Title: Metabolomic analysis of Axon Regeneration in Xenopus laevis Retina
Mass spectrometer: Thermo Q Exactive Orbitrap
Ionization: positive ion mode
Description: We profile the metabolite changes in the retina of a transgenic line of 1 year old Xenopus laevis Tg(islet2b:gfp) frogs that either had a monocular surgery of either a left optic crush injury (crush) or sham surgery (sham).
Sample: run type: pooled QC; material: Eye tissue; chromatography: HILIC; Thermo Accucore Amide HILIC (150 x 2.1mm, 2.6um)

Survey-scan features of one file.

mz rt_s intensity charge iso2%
284.330 159 5.2e7 1 -
86.097 159 5.9e6 1 -
102.092 159 3.2e6 1 -
272.258 159 2.2e6 1 -
146.117 159 2.0e6 1 -
346.309 159 1.2e6 1 -
298.346 159 1.1e6 1 -
312.362 159 6.7e5 1 -
95.061 160 1.0e7 - -
154.072 160 3.6e6 - -
790.536 160 1.0e6 1 -
83.061 162 6.5e7 - -
182.103 163 4.2e6 - -
83.061 164 8.1e7 - -
95.061 164 1.2e7 - -
836.520 164 3.5e6 - -
146.117 164 1.6e6 - -
81.045 165 1.3e7 - -
83.061 167 7.9e7 - -
182.103 168 5.9e6 1 -
838.537 168 1.9e6 1 15
837.524 168 1.8e6 - -
83.061 169 8.4e7 - -
332.330 169 8.0e6 - -
123.079 169 6.0e6 - -
154.072 169 5.9e6 1 -
284.330 170 4.0e7 - -
137.046 170 3.7e7 1 -
95.061 170 1.2e7 - -
82.053 170 5.5e6 1 -
178.072 170 2.1e6 1 -
790.537 170 8.3e5 1 -
288.289 170 6.8e5 1 -
74.097 172 1.5e7 - -
81.045 172 1.2e7 - -
166.072 173 9.1e5 - -
284.330 174 5.1e7 1 2
137.046 174 3.8e7 - -
279.093 174 9.3e6 - -
182.103 174 6.3e6 - -
304.299 174 5.0e6 1 3
256.299 174 4.1e6 1 -
298.310 174 3.2e6 1 2
300.325 174 2.1e6 1 -
318.291 174 1.4e6 - -
792.553 174 7.7e5 1 16
764.521 174 7.7e5 1 -
137.046 177 1.2e7 - -
228.232 177 1.0e6 - -
182.190 177 7.1e5 1 -
96.064 178 7.9e5 - -
83.061 179 7.2e7 - -
114.066 179 2.8e6 - -
878.567 181 4.5e6 1 -
83.061 182 7.5e7 - -
95.061 182 1.3e7 - -
284.330 183 4.3e7 1 -
74.097 183 2.0e7 - -
81.045 183 1.3e7 - -
166.072 183 2.1e6 - -
130.159 183 1.7e6 1 -
94.065 183 7.6e5 1 -
124.087 183 7.2e5 - -
286.310 183 7.0e5 1 -
228.268 183 6.9e5 1 -
299.305 183 6.6e5 1 -
271.274 183 6.6e5 1 -
83.061 186 7.0e7 - -
81.045 186 1.2e7 - -
804.552 186 2.5e6 1 -
284.330 187 3.5e7 - -
806.568 187 8.0e6 1 -
100.112 187 4.3e6 - -
83.061 188 8.0e7 - -
780.552 188 1.7e6 - -
782.569 188 8.9e5 1 -
81.045 190 1.3e7 1 -
137.046 190 1.1e7 - -
758.568 190 1.8e6 1 -
730.536 190 9.2e5 1 -
83.061 191 7.6e7 - -
732.552 191 6.5e6 1 9
82.053 191 6.3e6 1 -
138.066 191 1.5e6 1 -
80.050 191 7.0e5 - -
74.097 192 1.2e7 - -
83.061 194 7.3e7 - -
879.571 194 2.1e6 - -
348.209 194 1.5e6 - -
272.185 194 1.5e6 - -
95.061 195 1.4e7 - -
100.112 196 7.1e6 - -
86.097 196 1.7e6 - -
806.568 197 8.4e6 1 11
834.599 197 4.5e6 1 15
878.567 197 3.6e6 - -
804.552 197 2.6e6 1 -
832.583 197 2.2e6 1 -
780.552 197 1.7e6 - -
880.583 197 1.5e6 1 14
